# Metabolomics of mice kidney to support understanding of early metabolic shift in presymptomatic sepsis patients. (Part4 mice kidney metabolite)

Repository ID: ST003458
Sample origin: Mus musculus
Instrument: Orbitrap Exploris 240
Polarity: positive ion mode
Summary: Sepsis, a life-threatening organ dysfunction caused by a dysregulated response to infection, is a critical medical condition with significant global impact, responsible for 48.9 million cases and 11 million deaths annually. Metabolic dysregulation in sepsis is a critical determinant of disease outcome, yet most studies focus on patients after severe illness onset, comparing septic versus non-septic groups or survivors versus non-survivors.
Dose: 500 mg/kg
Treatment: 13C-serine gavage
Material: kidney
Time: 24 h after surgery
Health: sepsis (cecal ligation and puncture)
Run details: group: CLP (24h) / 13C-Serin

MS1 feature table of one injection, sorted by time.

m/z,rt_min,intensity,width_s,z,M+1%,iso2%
340.656,1.91,4.4e5,3,-,-,-
131.118,1.92,3.5e6,3,1,7,-
114.091,1.92,1.2e6,3,1,6,-
174.087,1.92,9.9e5,3,1,11,3
334.125,1.92,5.9e5,3,-,-,-
116.071,1.93,1.8e6,4,1,6,-
216.098,1.93,4.9e5,4,-,-,-
176.103,1.94,1.4e6,3,1,8,-
130.050,1.94,1.3e6,4,1,6,-
84.044,1.94,7.3e5,6,1,5,-
289.187,1.94,5.8e5,4,1,12,-
75.026,1.94,4.7e5,3,-,-,-
76.039,1.96,8.3e5,3,1,7,-
226.038,1.96,6.5e5,4,-,-,-
173.092,1.96,6.4e5,4,1,7,-
246.181,1.97,1.2e6,3,1,12,-
212.113,1.97,9.7e5,4,1,10,-
276.167,1.98,1.0e6,3,1,11,-
130.123,1.98,7.7e5,3,1,10,-
217.068,1.98,7.6e5,4,1,10,-
89.964,1.98,4.7e5,6,-,-,-
117.959,2.01,1.3e6,9,-,-,-
272.172,2.01,1.0e6,4,1,12,-
212.103,2.02,6.8e5,4,1,9,-
130.086,2.02,6.6e5,4,1,8,-
129.102,2.02,5.6e5,4,-,-,-
127.050,2.02,5.1e5,4,-,-,-
259.092,2.03,3.5e6,4,1,15,3
189.087,2.07,9.3e5,4,1,10,-
172.060,2.07,4.7e5,4,1,12,8
162.076,2.08,2.2e6,4,1,7,-
144.065,2.08,1.3e6,4,1,6,-
262.176,2.08,4.8e5,4,1,13,-
232.166,2.09,8.3e5,5,1,11,-
190.964,2.10,1.2e6,4,1,5,4
233.113,2.12,2.0e6,4,1,10,-
89.964,2.12,5.3e5,9,-,-,-
361.220,2.14,4.4e5,4,1,17,-
117.959,2.15,1.2e6,7,-,-,-
101.060,2.16,2.1e6,4,1,4,-
80.049,2.18,5.2e5,14,-,-,-
189.123,2.19,1.2e6,4,1,9,-
261.145,2.26,1.3e6,5,1,17,-
256.082,2.26,7.6e5,5,1,14,-
263.151,2.26,5.7e5,5,1,10,-
124.039,2.26,4.6e5,5,1,7,-
311.127,2.30,9.5e5,4,1,13,4
158.118,2.30,7.1e5,4,1,9,-
89.964,2.30,5.2e5,10,-,-,-
117.959,2.35,1.2e6,8,-,-,-
353.029,2.35,7.7e5,3,1,11,16
249.983,2.35,5.6e5,4,1,6,8
162.112,2.38,2.2e6,4,1,8,-
132.102,2.38,4.8e5,3,1,9,-
274.187,2.42,2.3e6,5,1,11,1
250.128,2.46,4.5e5,7,1,12,-
141.066,2.48,3.4e6,4,1,6,1
117.959,2.48,1.4e6,13,-,-,-
123.055,2.48,7.0e5,4,1,6,-
260.197,2.49,1.4e6,5,1,13,1
161.092,2.50,1.0e6,4,1,7,-
113.034,2.52,5.9e5,3,1,5,-
276.101,2.54,7.6e5,4,1,10,4
69.045,2.55,4.4e5,44,-,-,-
120.065,2.60,7.8e5,3,1,5,-
84.044,2.60,7.2e5,17,-,-,-
102.055,2.60,4.4e5,5,1,5,-
191.103,2.61,2.2e6,4,1,8,1
173.092,2.61,6.6e5,5,1,9,-
200.103,2.62,4.4e5,4,1,9,-
84.044,2.64,2.2e6,4,1,4,-
218.114,2.64,5.4e5,5,1,8,3
201.087,2.64,4.9e5,5,1,11,-
150.077,2.66,1.1e6,4,1,8,-
245.077,2.67,4.3e5,4,1,10,-
154.097,2.68,3.1e6,5,1,9,-
306.159,2.68,5.5e5,5,1,12,5
146.118,2.72,7.3e5,5,1,7,-
229.155,2.76,1.2e6,5,1,13,-
158.045,2.79,1.7e6,4,1,10,-
176.055,2.79,1.6e6,4,1,10,-
198.037,2.79,9.6e5,4,1,10,-
160.051,2.79,6.5e5,4,1,4,-
178.062,2.79,6.2e5,4,-,-,-
76.039,2.81,5.7e5,4,1,6,-
124.039,2.82,9.7e5,4,1,6,-
309.138,2.83,1.6e6,5,1,18,4
188.074,2.83,9.6e5,5,1,10,5
187.058,2.87,2.9e6,5,1,8,1
133.049,2.87,2.3e6,5,1,6,-
150.076,2.87,1.7e6,5,1,6,1
115.039,2.87,7.2e5,4,1,7,-
85.028,2.87,5.3e5,4,1,4,-
117.959,2.97,1.3e6,8,-,-,-
117.959,3.03,1.5e6,5,-,-,-
166.086,3.03,5.5e5,5,-,-,-
69.045,3.04,4.5e5,32,-,-,-
247.129,3.07,2.1e6,4,1,10,1
72.081,3.09,6.4e5,6,1,4,-
204.087,3.13,5.5e5,6,1,10,-
349.208,3.14,6.1e5,5,1,14,2
144.065,3.17,6.6e5,3,-,-,-
76.039,3.18,1.1e6,2,1,7,24
212.113,3.18,5.0e5,5,1,9,-
164.083,3.21,1.6e6,4,1,5,-
184.058,3.21,7.4e5,4,1,10,-
78.046,3.21,5.4e5,4,-,-,-
306.159,3.28,3.5e6,5,1,12,4
203.139,3.32,2.9e6,5,1,10,1
278.117,3.35,4.5e5,5,1,10,5
117.959,3.37,1.4e6,13,-,-,-
112.050,3.37,9.7e5,5,1,5,-
244.093,3.37,5.8e5,5,1,10,-
251.106,3.38,5.5e5,6,1,9,5
117.959,3.44,1.3e6,5,-,-,-
389.214,3.49,4.7e5,5,1,15,-
246.145,3.51,5.9e5,5,1,10,-
117.959,3.54,1.5e6,5,1,1,-
175.108,3.57,1.1e6,5,1,7,1
107.070,3.58,5.5e5,5,1,6,-
80.049,3.60,4.5e5,54,-,-,-
89.964,3.62,7.4e5,84,-,-,-
117.959,3.63,1.5e6,6,-,-,-
69.045,3.67,4.5e5,36,-,-,-
117.959,3.70,1.5e6,5,-,-,-
136.062,3.71,1.6e6,6,1,10,3
246.145,3.80,1.9e6,6,1,12,1
86.096,3.80,1.7e6,2,-,-,-
117.959,3.80,1.4e6,9,-,-,-
208.653,3.80,6.0e5,5,2,20,-
80.049,3.80,4.6e5,8,-,-,-
351.159,3.83,4.7e5,5,1,17,4
133.105,3.84,9.2e5,5,1,2,-
87.100,3.84,6.4e5,5,1,2,-
232.027,3.84,5.4e5,5,1,7,9
116.107,3.87,5.3e5,3,1,8,-
247.140,3.89,5.3e5,5,1,12,-
86.096,3.90,3.1e6,4,-,-,-
218.139,3.93,2.5e6,6,1,11,1
89.964,3.98,6.9e5,19,-,-,-
117.959,3.99,1.4e6,11,-,-,-
242.089,4.04,5.4e5,6,1,9,9
141.158,4.05,2.4e6,5,-,-,-
95.153,4.05,1.3e6,4,1,5,2
189.123,4.05,1.1e6,5,1,9,-
150.055,4.06,7.8e5,3,-,-,-
260.172,4.11,1.4e6,6,1,10,-
150.055,4.12,1.9e6,6,1,9,-
168.065,4.12,1.8e6,6,1,9,-
118.086,4.12,1.3e6,19,-,-,-
86.096,4.13,1.4e6,2,-,-,-
69.045,4.13,5.1e5,10,1,5,-
201.087,4.16,8.6e5,6,1,11,-
218.114,4.17,5.0e5,5,1,11,-
448.210,4.20,9.9e5,5,1,18,5
317.116,4.20,9.0e5,5,1,15,20
578.298,4.20,4.8e5,5,1,27,6
763.311,4.20,4.4e5,5,1,72,29
232.027,4.21,1.4e6,6,1,7,9
447.203,4.21,8.1e5,5,-,-,-
345.225,4.21,7.3e5,5,1,14,-
363.121,4.21,4.9e5,5,1,18,-
221.095,4.23,5.4e5,4,-,-,-
222.113,4.24,2.0e6,5,1,13,-
87.100,4.24,7.8e5,3,-,-,-
246.079,4.24,6.5e5,3,-,-,-
190.119,4.24,4.4e5,4,-,-,-
268.140,4.27,1.1e6,4,1,16,6
219.134,4.28,2.0e6,3,1,13,-
140.056,4.29,1.3e6,5,-,-,-
138.043,4.29,9.7e5,5,1,10,-
236.971,4.29,4.4e5,3,-,-,-
295.066,4.30,3.0e6,3,1,17,7
273.084,4.30,2.7e6,4,1,20,10
522.327,4.30,7.5e5,3,2,58,-
175.002,4.30,7.4e5,4,1,9,8
90.055,4.30,6.7e5,5,-,-,-
208.640,4.30,5.0e5,3,-,-,-
288.203,4.31,3.5e6,3,1,12,-
232.129,4.31,1.1e6,3,1,10,-
80.049,4.32,2.4e6,18,-,-,-
382.717,4.32,1.5e6,2,2,39,-
351.159,4.32,6.7e5,2,1,15,-
243.145,4.34,6.6e5,3,-,-,-
118.086,4.36,9.8e5,14,-,-,-
345.250,4.37,6.2e5,3,-,-,-
317.193,4.37,4.9e5,3,-,-,-
189.073,4.38,8.4e5,8,1,6,-
273.108,4.38,6.0e5,3,-,-,-
167.091,4.38,5.2e5,6,1,9,-
121.040,4.38,5.0e5,3,-,-,-
152.107,4.38,4.8e5,7,1,9,-
226.082,4.39,3.5e6,3,1,10,-
202.071,4.39,1.2e6,3,1,12,-
112.051,4.39,1.1e6,3,-,-,-
262.129,4.39,1.1e6,3,1,13,-
184.060,4.39,6.2e5,3,-,-,-
242.064,4.39,5.5e5,3,-,-,-
403.230,4.41,2.3e6,3,1,17,-
246.145,4.41,1.9e6,3,1,10,-
286.083,4.41,1.1e6,3,-,-,-
317.218,4.41,1.0e6,3,1,14,-
247.075,4.41,1.0e6,3,1,9,-
347.664,4.41,9.3e5,3,2,48,-
228.134,4.41,6.5e5,3,1,12,-
229.118,4.41,5.7e5,3,-,-,-
86.096,4.42,3.2e6,3,-,-,-
230.102,4.42,1.8e6,3,-,-,-
123.044,4.42,1.2e6,3,-,-,-
269.113,4.42,1.2e6,3,-,-,-
147.044,4.42,9.9e5,3,1,10,-
318.120,4.42,8.0e5,3,1,17,-
217.118,4.42,7.6e5,4,1,11,-
119.049,4.42,6.5e5,3,-,-,-
201.123,4.42,5.8e5,3,1,9,-
204.063,4.42,5.3e5,3,-,-,-
241.116,4.42,4.6e5,3,-,-,-
584.294,4.43,1.6e6,3,-,-,-
282.006,4.43,5.3e5,3,1,11,-
205.118,4.44,1.1e6,3,1,10,-
187.108,4.44,6.5e5,3,-,-,-
207.080,4.45,9.3e5,3,1,8,-
473.932,4.45,6.0e5,3,-,-,-
176.128,4.46,3.3e6,3,1,8,-
158.154,4.46,2.4e6,3,1,11,-
118.086,4.46,9.0e5,10,-,-,-
233.113,4.46,5.4e5,3,-,-,-
299.160,4.46,5.3e5,2,-,-,-
361.208,4.46,5.0e5,3,-,-,-
269.161,4.47,3.3e6,3,1,13,1
328.169,4.47,2.8e6,3,2,37,-
508.796,4.47,9.4e5,3,2,63,-
104.053,4.47,8.9e5,3,-,-,-
241.155,4.47,4.8e5,35,-,-,-
310.176,4.49,1.4e6,3,1,16,-
204.087,4.49,8.8e5,3,-,-,-
236.113,4.49,5.8e5,3,-,-,-
273.108,4.49,5.0e5,3,-,-,-
304.139,4.49,4.8e5,3,-,-,-
318.177,4.50,5.3e5,4,-,-,-
356.193,4.51,1.4e6,3,-,-,-
260.197,4.51,4.3e5,3,-,-,-
279.101,4.52,8.7e5,3,-,-,-
331.234,4.52,5.6e5,3,-,-,-
420.198,4.52,5.3e5,3,-,-,-
505.262,4.53,4.5e5,3,2,43,-
371.113,4.54,1.7e6,3,1,27,9
150.077,4.54,9.9e5,3,-,-,-
213.134,4.54,5.2e5,3,2,18,-
343.725,4.55,2.0e6,3,2,35,-
260.095,4.55,1.3e6,3,-,-,-
213.123,4.57,2.7e6,18,1,11,-
247.129,4.57,2.4e6,3,1,14,-
187.108,4.57,1.7e6,3,-,-,-
576.323,4.57,1.3e6,3,2,62,-
288.665,4.57,7.5e5,2,-,-,-
336.195,4.57,5.4e5,2,2,39,-
402.524,4.57,5.0e5,3,-,-,-
344.709,4.58,9.8e5,3,-,-,-
468.601,4.58,7.3e5,3,3,82,-
276.101,4.58,6.6e5,4,-,-,-
262.140,4.58,5.5e5,4,-,-,-
180.102,4.59,3.2e6,3,1,16,-
345.690,4.59,6.4e5,3,-,-,-
407.686,4.59,5.5e5,3,-,-,-
272.682,4.59,5.0e5,3,2,27,-
347.229,4.60,2.1e6,3,-,-,-
104.071,4.60,2.0e6,3,-,-,-
408.190,4.60,1.9e6,3,2,43,-
310.140,4.60,1.8e6,3,1,14,-
229.118,4.60,8.4e5,3,-,-,-
383.229,4.60,8.2e5,3,-,-,-
297.108,4.60,5.7e5,3,-,-,-
283.129,4.61,1.6e6,3,1,13,-
468.220,4.61,1.4e6,3,1,20,-
553.310,4.61,1.1e6,3,1,29,-
117.959,4.61,1.0e6,10,1,3,-
344.147,4.61,7.8e5,3,-,-,-
374.240,4.61,5.4e5,3,-,-,-
604.294,4.61,4.6e5,3,1,27,-
245.077,4.62,1.5e6,3,1,11,-
402.246,4.62,5.7e5,3,-,-,-
400.735,4.62,4.9e5,3,-,-,-
422.256,4.63,1.8e6,3,2,38,-
464.801,4.63,7.5e5,2,2,52,-
217.118,4.63,7.4e5,3,-,-,-
150.058,4.63,6.8e5,3,1,9,-
331.234,4.64,3.3e6,3,1,16,-
407.178,4.64,1.3e6,3,-,-,-
390.704,4.64,9.5e5,3,2,36,-
222.656,4.64,8.4e5,3,2,22,-
232.129,4.65,1.3e6,3,1,10,10
215.103,4.65,9.5e5,3,1,8,-
214.119,4.65,9.1e5,3,-,-,-
86.060,4.65,5.1e5,2,-,-,-
235.119,4.65,4.7e5,3,-,-,-
278.117,4.67,1.4e6,3,-,-,-
287.669,4.67,1.3e6,3,2,30,-
86.096,4.67,1.0e6,6,-,-,-
259.104,4.67,7.6e5,3,-,-,-
373.256,4.68,1.6e6,3,-,-,-
230.186,4.68,1.5e6,2,-,-,-
624.394,4.68,1.1e6,2,-,-,-
388.256,4.68,1.1e6,3,1,19,-
112.050,4.68,8.1e5,3,-,-,-
363.188,4.68,7.9e5,3,-,-,-
586.849,4.68,6.8e5,2,2,54,-
196.181,4.68,4.6e5,3,-,-,-
383.139,4.69,1.8e6,3,1,19,-
282.142,4.69,7.9e5,3,-,-,-
654.357,4.70,3.4e6,3,1,31,-
354.203,4.70,1.7e6,3,1,20,-
237.163,4.70,7.2e5,3,-,-,-
354.642,4.70,6.6e5,3,2,31,-
117.959,4.71,9.5e5,5,-,-,-
303.166,4.71,9.4e5,3,-,-,-
222.656,4.71,7.7e5,3,-,-,-
258.156,4.71,6.8e5,3,-,-,-
359.204,4.71,6.0e5,3,-,-,-
387.212,4.71,4.5e5,3,-,-,-
795.447,4.72,7.5e5,2,2,108,-
568.976,4.72,4.8e5,3,3,81,-
365.174,4.73,1.1e6,3,1,23,-
185.165,4.74,2.0e6,3,1,8,-
85.028,4.74,1.4e6,3,-,-,-
86.096,4.74,1.1e6,2,-,-,-
272.160,4.74,1.1e6,3,1,12,-
225.085,4.74,8.2e5,3,-,-,-
127.039,4.74,7.1e5,3,-,-,-
416.262,4.74,6.3e5,3,-,-,-
196.058,4.74,4.6e5,4,-,-,-
251.106,4.75,1.5e6,3,-,-,-
384.188,4.75,1.2e6,3,1,13,-
80.049,4.75,9.6e5,7,-,-,-
269.161,4.75,7.1e5,4,-,-,-
200.103,4.77,2.3e6,3,-,-,-
271.140,4.77,2.3e6,3,1,10,-
156.066,4.77,1.1e6,3,-,-,-
255.132,4.77,6.6e5,3,-,-,-
287.687,4.77,5.7e5,3,-,-,-
157.069,4.77,5.2e5,3,-,-,-
386.251,4.77,5.0e5,3,-,-,-
219.712,4.78,2.0e6,3,2,28,-
375.188,4.78,6.9e5,3,1,15,-
318.166,4.78,6.1e5,4,1,13,-
377.197,4.79,1.6e6,3,-,-,-
218.139,4.79,1.3e6,3,-,-,-
373.219,4.79,7.6e5,2,-,-,-
286.187,4.79,5.7e5,3,-,-,-
303.145,4.80,3.1e6,3,1,20,-
233.113,4.80,2.8e6,3,1,10,-
301.187,4.80,8.0e5,3,2,34,-
532.309,4.80,6.8e5,3,-,-,-
264.144,4.80,6.7e5,5,1,12,-
675.331,4.81,1.9e6,3,1,32,7
276.155,4.81,1.7e6,5,2,20,-
339.059,4.81,1.5e6,3,1,10,-
388.173,4.81,1.3e6,3,-,-,-
176.092,4.81,1.3e6,3,1,11,-
359.240,4.81,9.2e5,3,-,-,-
488.265,4.81,8.0e5,2,2,44,-
158.081,4.81,6.9e5,3,1,14,-
198.074,4.81,6.1e5,3,-,-,-
178.098,4.81,5.7e5,3,-,-,-
76.039,4.81,5.7e5,3,-,-,-
112.050,4.81,4.7e5,3,-,-,-
229.155,4.82,2.2e6,3,1,12,-
398.204,4.82,1.5e6,3,1,17,-
407.207,4.82,1.3e6,3,-,-,-
340.198,4.82,1.0e6,3,-,-,-
409.220,4.82,6.2e5,3,1,32,-
637.347,4.82,5.6e5,3,2,62,-
592.656,4.83,1.7e6,3,3,91,-
245.161,4.83,1.2e6,3,-,-,-
337.714,4.83,1.1e6,3,2,35,-
404.251,4.85,2.1e6,3,1,19,-
445.277,4.85,8.9e5,3,-,-,-
417.246,4.86,2.1e6,3,-,-,-
174.124,4.86,1.7e6,3,-,-,-
416.262,4.86,1.2e6,3,1,20,-
384.188,4.86,9.4e5,4,1,17,-
506.239,4.86,5.2e5,3,-,-,-
260.149,4.86,4.4e5,3,-,-,-
359.265,4.87,2.9e6,3,1,17,-
215.103,4.87,2.0e6,3,-,-,-
311.124,4.87,1.1e6,3,-,-,-
252.159,4.87,7.8e5,10,1,16,-
409.245,4.87,6.2e5,3,-,-,-
258.174,4.87,5.9e5,3,2,18,-
191.121,4.87,4.9e5,3,-,-,-
306.166,4.88,2.1e6,3,1,14,-
205.118,4.88,1.7e6,3,1,10,-
345.213,4.88,9.9e5,3,-,-,-
288.155,4.88,8.1e5,3,-,-,-
517.161,4.88,6.5e5,3,-,-,-
333.682,4.88,5.3e5,3,-,-,-
171.113,4.88,4.4e5,3,-,-,-
260.160,4.89,7.6e5,3,-,-,-
317.218,4.89,7.4e5,3,-,-,-
158.081,4.89,6.5e5,4,-,-,-
